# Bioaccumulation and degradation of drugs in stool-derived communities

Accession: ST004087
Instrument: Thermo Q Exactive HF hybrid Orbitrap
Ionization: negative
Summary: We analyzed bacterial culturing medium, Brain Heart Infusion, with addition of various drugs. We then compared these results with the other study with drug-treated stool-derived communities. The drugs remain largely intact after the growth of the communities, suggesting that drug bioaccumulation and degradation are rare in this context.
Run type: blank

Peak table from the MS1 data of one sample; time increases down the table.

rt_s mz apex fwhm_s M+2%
142 264.947 2.4e4 3 -
142 234.158 2.2e4 8 -
142 145.086 2.2e4 4 -
142 283.893 2.1e4 2 -
143 252.994 7.0e4 12 -
143 332.804 6.9e4 7 -
143 138.987 5.5e4 13 -
143 400.792 3.3e4 6 -
143 403.831 3.0e4 4 -
143 152.996 2.8e4 11 -
143 143.034 2.6e4 8 -
143 351.009 2.4e4 4 -
143 489.770 2.2e4 2 -
143 368.863 2.2e4 2 -
143 240.104 5.3e4 1 -
143 84.008 4.3e4 16 -
143 233.971 3.1e4 9 -
143 319.002 2.4e4 5 -
143 197.852 2.3e4 1 -
143 320.886 5.3e4 9 -
143 199.886 5.1e4 7 -
143 454.829 4.0e4 3 -
143 467.787 3.1e4 6 -
144 87.924 9.4e4 10 -
144 262.854 8.9e4 8 -
144 390.838 5.1e4 10 -
144 476.738 3.9e4 5 -
144 108.045 2.9e4 12 -
144 488.766 2.8e4 7 -
144 82.971 2.1e4 3 -
144 207.918 1.7e5 11 -
144 145.941 7.9e4 12 -
144 147.938 7.0e4 10 -
144 242.907 6.5e4 6 -
144 502.761 5.1e4 5 -
144 374.817 4.7e4 5 -
144 410.782 2.8e4 2 -
144 339.200 2.6e4 3 -
144 96.710 2.2e4 3 -
144 384.846 1.6e5 6 -
144 418.814 1.6e5 4 14
144 385.845 1.0e5 6 -
144 367.863 9.0e4 9 -
144 307.856 6.6e4 8 -
144 163.928 4.8e4 10 -
144 417.805 4.8e4 7 -
144 342.825 4.3e4 7 -
144 408.785 3.6e4 5 -
144 311.169 3.4e4 8 -
144 554.754 3.2e4 2 -
144 134.914 2.9e4 10 -
144 368.830 2.8e4 5 -
144 291.200 2.7e4 6 -
145 144.943 2.0e5 9 -
145 189.931 1.5e5 12 -
145 486.767 1.5e5 4 -
145 358.847 1.3e5 5 -
145 338.841 9.6e4 7 -
145 482.790 7.5e4 4 -
145 424.797 6.6e4 5 -
145 159.029 5.9e4 2 -
145 103.919 5.1e4 9 -
145 518.738 4.5e4 3 -
145 389.811 4.4e4 10 -
145 187.928 3.5e4 7 -
145 328.827 3.3e4 7 -
145 484.790 3.3e4 5 -
145 262.002 3.2e4 7 -
145 488.807 2.6e4 4 -
145 219.963 2.6e4 3 -
145 105.935 2.5e4 6 -
145 310.902 2.5e4 12 -
145 112.963 1.9e5 2 -
145 326.830 8.9e4 7 -
145 334.864 5.0e4 6 -
145 296.941 2.7e4 8 -
145 586.725 2.5e4 2 -
145 242.900 2.5e4 7 -
145 219.008 2.3e4 7 -
145 308.864 2.3e4 4 -
146 235.954 1.2e5 3 -
146 144.977 7.0e4 4 -
146 137.986 4.9e4 9 -
146 283.021 2.1e4 6 -
146 286.951 2.3e5 5 -
146 413.120 2.0e5 2 -
146 301.019 1.9e5 2 -
146 293.993 1.4e5 2 -
146 210.931 1.2e5 8 -
146 447.955 1.2e5 2 -
146 300.029 1.2e5 2 -
146 288.947 8.3e4 4 -
146 497.938 7.7e4 2 -
146 98.906 6.3e4 8 -
146 146.905 5.2e4 9 -
146 359.983 4.3e4 2 -
146 301.028 4.1e4 2 -
146 80.974 3.6e4 17 -
146 148.942 3.0e4 8 -
146 237.949 2.7e4 4 -
146 184.007 2.2e4 5 -
147 370.012 2.4e5 2 -
147 113.006 2.1e5 2 -
147 123.901 1.6e5 10 -
147 281.967 1.4e5 2 -
147 94.980 1.2e5 7 -
147 224.081 1.1e5 2 -
147 515.943 6.1e4 3 -
147 256.019 5.9e4 2 -
147 449.956 5.7e4 2 -
147 89.940 4.7e4 12 -
147 397.004 4.6e4 2 -
147 122.989 4.1e4 5 -
147 306.020 3.9e4 2 -
147 353.996 3.3e4 2 -
147 315.028 3.3e4 5 -
147 319.014 3.1e4 2 -
147 136.862 2.7e5 11 -
147 125.899 6.5e4 6 -
147 190.878 6.4e4 12 -
147 337.843 4.9e4 2 -
147 290.943 3.9e4 7 -
147 250.999 3.5e4 4 -
147 153.030 3.3e4 5 -
147 188.984 2.8e4 5 -
147 289.886 1.9e5 9 -
147 186.933 1.2e5 5 -
147 341.836 1.2e5 7 -
147 307.896 8.4e4 7 -
147 217.013 8.0e4 5 -
147 249.019 6.6e4 5 -
147 304.026 6.5e4 2 -
147 122.975 5.9e4 16 -
147 342.836 5.8e4 3 -
147 138.859 4.6e4 10 -
147 168.980 4.5e4 11 -
147 309.892 4.4e4 11 -
147 147.029 3.2e4 3 -
147 87.019 2.6e4 5 -
147 269.006 2.6e4 5 -
148 257.819 1.4e5 3 -
148 327.859 1.3e5 4 -
148 196.894 1.1e5 11 -
148 185.947 1.0e5 4 -
148 267.010 9.2e4 4 -
148 191.928 6.7e4 10 -
148 278.930 5.0e4 10 -
148 385.833 3.6e4 9 -
148 148.938 3.4e4 6 -
148 197.852 3.3e4 3 -
148 221.903 3.1e4 3 -
148 160.061 2.9e4 6 -
148 275.906 2.9e4 7 -
148 290.854 2.7e4 4 -
148 199.022 2.5e4 4 -
148 170.833 2.1e5 3 -
148 372.808 1.7e5 4 -
148 146.922 1.7e5 13 -
148 255.822 1.5e5 3 -
148 168.836 1.3e5 4 -
148 235.004 1.2e5 4 -
148 275.880 1.0e5 4 -
148 349.867 9.1e4 9 -
148 229.874 8.7e4 5 -
148 404.846 8.2e4 9 -
148 317.880 8.1e4 8 -
148 279.857 7.3e4 4 -
148 259.816 6.5e4 2 -
148 319.827 6.1e4 3 -
148 340.870 5.8e4 8 -
148 142.943 5.2e4 4 -
148 259.909 4.8e4 5 -
148 143.951 4.3e4 4 -
148 248.922 4.2e4 3 -
148 142.978 4.1e4 12 -
148 351.828 4.1e4 3 -
148 265.014 3.9e4 4 -
148 256.888 3.9e4 3 -
148 234.872 3.9e4 5 -
148 323.833 3.7e4 3 -
148 453.859 3.3e4 4 -
148 357.873 3.2e4 3 -
148 257.913 2.7e4 6 -
148 156.030 2.7e4 3 -
148 457.799 2.4e4 3 -
148 274.882 2.3e4 5 -
148 370.813 2.2e4 3 -
148 263.035 2.2e4 5 -
149 239.903 2.4e5 8 -
149 188.941 2.0e5 4 -
149 130.050 2.0e5 52 -
149 299.919 1.9e5 5 -
149 403.878 1.4e5 4 -
149 265.851 1.4e5 3 -
149 206.906 1.4e5 4 -
149 172.830 1.0e5 3 -
149 294.831 9.9e4 3 -
149 267.848 9.5e4 3 -
149 219.845 9.3e4 3 -
149 333.896 8.9e4 5 -
149 157.931 8.8e4 5 -
149 195.913 6.5e4 4 -
149 221.842 6.4e4 3 -
149 349.830 6.3e4 3 -
149 198.988 6.2e4 2 -
149 347.833 6.2e4 3 -
149 128.009 5.9e4 13 -
149 188.912 5.5e4 10 -
149 362.876 4.6e4 15 -
149 89.925 4.5e4 5 -
149 174.828 4.5e4 3 -
149 196.877 4.4e4 3 -
149 348.859 3.9e4 4 -
149 393.850 3.0e4 3 -
149 337.030 2.9e4 2 -
149 203.937 2.8e4 3 -
149 319.039 2.7e4 8 -
149 216.854 2.2e5 4 -
149 215.877 1.6e5 3 -
149 171.910 1.5e5 4 -
149 174.956 1.5e5 5 -
149 88.987 7.0e4 10 -
149 271.897 6.8e4 4 -
149 202.929 6.6e4 4 -
149 440.796 5.8e4 2 -
149 217.854 5.2e4 4 -
149 406.847 5.0e4 3 -
149 171.946 4.6e4 4 -
149 506.773 4.2e4 3 -
149 311.834 4.2e4 3 -
149 146.971 3.9e4 4 -
149 140.035 3.7e4 15 -
149 277.877 3.6e4 4 -
149 462.805 3.3e4 3 -
149 159.066 3.0e4 10 -
149 126.030 3.0e4 10 -
149 221.914 2.6e4 4 -
149 192.900 2.5e4 3 -
149 102.956 1.8e5 3 -
149 197.909 1.2e5 4 -
149 202.997 9.7e4 2 -
149 338.859 8.6e4 5 -
149 128.061 6.3e4 14 -
149 316.875 5.7e4 6 -
149 190.978 5.7e4 9 -
149 353.896 5.6e4 8 -
149 264.882 5.3e4 7 -
149 185.006 4.2e4 6 -
149 408.858 4.2e4 4 -
149 140.985 3.5e4 2 -
149 340.854 3.5e4 7 -
149 300.912 3.4e4 6 -
149 290.885 2.8e4 9 -
149 236.870 2.0e4 4 -
150 274.891 2.5e5 5 -
150 142.981 2.4e5 10 -
150 144.977 1.8e5 3 -
150 196.902 1.2e5 5 -
150 472.834 1.1e5 5 -
150 308.933 4.9e4 3 -
150 240.945 4.8e4 7 -
150 237.871 3.6e4 6 -
150 144.030 2.9e4 7 -
150 490.778 2.8e4 3 -
150 276.888 2.5e4 3 -
150 301.012 2.2e4 3 -
150 275.888 1.6e5 4 -
150 192.911 1.1e5 5 -
150 210.969 8.5e4 10 -
150 119.946 6.6e4 5 -
150 143.915 5.8e4 3 -
150 240.871 5.6e4 7 -
150 351.868 4.7e4 4 -
150 61.979 4.7e4 2 -
150 238.870 4.4e4 6 -
150 212.965 3.9e4 5 -
150 238.836 3.7e4 13 -
150 189.040 3.6e4 3 -
150 175.908 3.3e4 3 -
150 242.873 3.1e4 3 -
150 158.978 2.7e4 3 -
150 96.975 2.6e4 2 -
151 102.956 2.5e5 3 -
151 164.956 1.3e5 3 -
151 272.053 1.2e5 2 -
151 112.014 3.4e4 13 -
151 100.967 3.1e4 5 -
151 286.911 2.9e4 3 -
151 111.006 2.8e4 10 -
151 157.011 2.4e4 8 -
151 102.019 1.2e5 11 -
151 232.925 1.1e5 14 -
151 104.953 9.2e4 4 -
151 173.957 9.0e4 3 -
151 154.947 7.9e4 8 -
151 224.908 5.7e4 6 -
151 408.028 5.6e4 2 -
151 256.921 5.2e4 14 -
151 375.878 4.7e4 6 -
151 220.960 4.4e4 6 -
151 156.975 4.0e4 5 -
151 187.022 3.9e4 6 -
151 224.047 3.7e4 2 -
151 476.015 3.5e4 2 -
151 257.919 3.4e4 3 -
151 196.947 2.6e4 5 -
152 332.922 9.1e4 4 -
152 255.881 8.8e4 4 -
152 264.935 8.7e4 4 -
152 246.945 3.4e4 5 -
152 314.932 3.2e4 3 -
152 250.965 5.1e4 3 -
152 303.914 3.2e4 3 -
152 182.921 3.0e4 6 -
152 156.030 2.7e4 2 -
152 142.928 2.5e5 6 -
152 320.891 2.3e5 4 -
152 102.931 2.1e5 6 -
152 117.918 1.9e5 8 -
152 252.903 1.8e5 17 -
152 306.919 1.3e5 5 -
152 312.836 1.3e5 5 -
152 238.932 1.1e5 5 -
152 128.928 1.0e5 3 -
152 442.894 7.8e4 3 -
152 209.122 6.3e4 3 -
152 133.923 5.4e4 6 -
152 185.916 5.4e4 5 -
152 142.995 5.1e4 5 -
152 240.929 4.8e4 3 -
152 371.901 3.7e4 4 -
152 443.866 3.6e4 3 -
152 306.823 3.6e4 7 -
152 324.908 3.4e4 11 -
152 243.171 2.5e4 7 -
153 462.879 2.5e5 4 59
153 328.904 2.4e5 8 -
153 410.861 1.9e5 4 -
153 342.873 1.8e5 4 -
153 478.848 1.1e5 4 -
153 330.899 9.0e4 8 -
153 388.879 9.0e4 3 -
153 400.909 8.2e4 4 -
153 468.897 7.1e4 3 -
153 84.990 6.6e4 3 -
153 536.885 6.5e4 3 -
153 86.985 6.0e4 4 -
153 95.975 5.7e4 7 -
153 510.881 4.8e4 3 -
153 534.862 3.9e4 2 -
153 141.030 3.3e4 10 -
153 511.853 3.1e4 2 -
153 62.240 3.1e4 3 -
153 416.874 3.0e4 2 -
153 79.237 2.9e4 3 -
153 79.238 2.7e4 3 -
153 376.904 2.6e4 3 -
153 84.938 2.6e4 6 -
153 153.000 2.5e4 4 -
153 147.946 2.4e4 8 -
153 68.013 2.3e4 14 -
153 393.894 2.3e4 4 -
153 130.928 2.3e4 5 -
153 190.050 2.2e4 7 -
153 112.963 2.6e5 3 -
153 656.886 2.2e5 3 -
153 530.866 1.8e5 4 57
153 724.874 1.6e5 2 -
153 398.887 1.3e5 3 -
153 114.989 1.0e5 6 -
153 374.907 9.4e4 4 -
153 792.861 8.0e4 2 -
153 600.854 7.0e4 3 -
153 666.842 5.6e4 3 -
153 614.824 5.1e4 3 -
153 604.872 5.1e4 2 -
153 578.870 4.0e4 3 -
153 435.894 3.1e4 8 -
153 668.842 3.1e4 3 -
153 126.030 3.0e4 8 -
153 174.929 2.4e4 8 -
153 348.886 2.2e4 3 -
154 598.854 1.3e5 3 -
154 174.926 1.3e5 11 -
154 225.061 1.0e5 3 -
154 333.938 7.1e4 3 -
154 146.927 6.3e4 6 -
154 466.874 6.1e4 3 -
154 265.951 4.9e4 5 -
154 392.896 4.8e4 4 -
154 308.916 4.7e4 4 -
154 436.879 4.3e4 5 -
154 131.053 3.8e4 5 -
154 469.913 3.5e4 3 -
154 196.022 3.4e4 7 -
154 682.812 3.3e4 2 -
154 160.061 3.0e4 5 -
154 62.241 2.8e4 3 -
154 120.020 2.4e4 4 -
154 108.935 2.3e4 7 -
